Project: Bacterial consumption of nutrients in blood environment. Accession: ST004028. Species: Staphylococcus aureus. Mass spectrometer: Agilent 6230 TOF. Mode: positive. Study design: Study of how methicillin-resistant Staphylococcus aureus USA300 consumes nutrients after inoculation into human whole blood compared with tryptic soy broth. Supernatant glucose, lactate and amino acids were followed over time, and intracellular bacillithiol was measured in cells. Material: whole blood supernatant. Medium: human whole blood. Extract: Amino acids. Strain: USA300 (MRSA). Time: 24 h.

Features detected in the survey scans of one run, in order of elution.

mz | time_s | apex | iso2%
172.042 | 224 | 9.2e3 | -
478.296 | 224 | 7.3e3 | -
85.079 | 225 | 1.5e4 | -
279.215 | 225 | 1.2e4 | -
182.119 | 225 | 1.1e4 | -
794.324 | 225 | 8.6e3 | -
150.061 | 225 | 7.7e3 | -
1045.398 | 225 | 7.2e3 | -
559.520 | 226 | 3.1e4 | -
96.044 | 226 | 2.6e4 | -
142.949 | 226 | 1.1e4 | -
229.144 | 226 | 1.0e4 | -
125.073 | 226 | 9.0e3 | -
351.333 | 226 | 6.5e3 | -
355.285 | 227 | 2.9e4 | -
87.055 | 227 | 2.7e4 | -
169.094 | 227 | 9.3e3 | -
400.136 | 227 | 9.2e3 | -
575.484 | 227 | 8.7e3 | -
80.991 | 227 | 6.7e3 | -
225.004 | 227 | 6.4e3 | -
582.414 | 228 | 6.2e3 | -
245.101 | 229 | 3.0e4 | -
273.172 | 229 | 1.3e4 | -
365.175 | 229 | 8.4e3 | -
280.144 | 229 | 7.8e3 | -
427.245 | 229 | 7.4e3 | -
374.259 | 229 | 7.3e3 | -
147.095 | 230 | 3.0e4 | -
283.058 | 230 | 1.8e4 | -
308.110 | 230 | 1.4e4 | -
182.113 | 230 | 1.3e4 | -
401.341 | 230 | 9.9e3 | -
369.265 | 230 | 9.8e3 | -
543.141 | 230 | 8.5e3 | -
141.093 | 230 | 7.8e3 | -
449.195 | 230 | 7.7e3 | -
441.108 | 230 | 7.3e3 | -
412.187 | 230 | 6.5e3 | -
522.207 | 231 | 2.2e4 | -
647.120 | 231 | 1.8e4 | -
570.459 | 231 | 1.6e4 | -
413.313 | 231 | 1.3e4 | -
218.154 | 231 | 9.0e3 | -
385.165 | 232 | 1.2e4 | -
490.225 | 232 | 1.1e4 | -
423.237 | 232 | 7.3e3 | -
636.411 | 232 | 6.7e3 | -
69.045 | 233 | 2.0e4 | -
620.409 | 233 | 1.4e4 | -
478.302 | 233 | 8.4e3 | -
206.105 | 234 | 2.0e4 | -
136.127 | 234 | 1.1e4 | -
319.237 | 234 | 9.6e3 | -
125.069 | 234 | 9.3e3 | -
539.370 | 234 | 8.8e3 | -
293.175 | 234 | 8.7e3 | -
450.329 | 234 | 7.3e3 | -
561.398 | 234 | 6.9e3 | -
636.423 | 234 | 6.6e3 | -
385.299 | 235 | 1.8e4 | -
349.170 | 235 | 1.2e4 | -
629.297 | 235 | 1.2e4 | -
295.208 | 235 | 1.1e4 | -
587.278 | 235 | 9.8e3 | -
264.190 | 235 | 7.0e3 | -
408.181 | 235 | 6.4e3 | -
522.316 | 235 | 6.3e3 | -
239.228 | 236 | 2.7e4 | -
186.060 | 236 | 1.8e4 | -
141.090 | 236 | 1.1e4 | -
164.039 | 236 | 9.9e3 | -
825.569 | 236 | 9.4e3 | -
356.289 | 236 | 8.3e3 | -
365.171 | 236 | 7.4e3 | -
408.336 | 237 | 1.0e4 | -
98.009 | 237 | 6.3e3 | -
453.215 | 238 | 1.2e4 | -
441.253 | 238 | 8.4e3 | -
496.309 | 238 | 7.8e3 | -
280.189 | 238 | 6.9e3 | -
230.173 | 238 | 6.7e3 | -
497.258 | 238 | 6.6e3 | -
588.479 | 239 | 1.4e4 | -
481.275 | 239 | 9.1e3 | -
551.358 | 239 | 7.2e3 | -
484.155 | 239 | 7.0e3 | -
614.488 | 240 | 1.3e4 | -
512.418 | 240 | 9.5e3 | -
525.289 | 240 | 8.0e3 | -
381.203 | 240 | 6.9e3 | -
226.175 | 240 | 6.6e3 | -
183.164 | 241 | 3.5e4 | -
182.105 | 241 | 1.5e4 | -
466.331 | 241 | 8.0e3 | -
542.228 | 241 | 7.4e3 | -
957.347 | 241 | 6.3e3 | -
128.073 | 242 | 3.6e4 | -
133.135 | 242 | 2.1e4 | -
430.322 | 242 | 8.0e3 | -
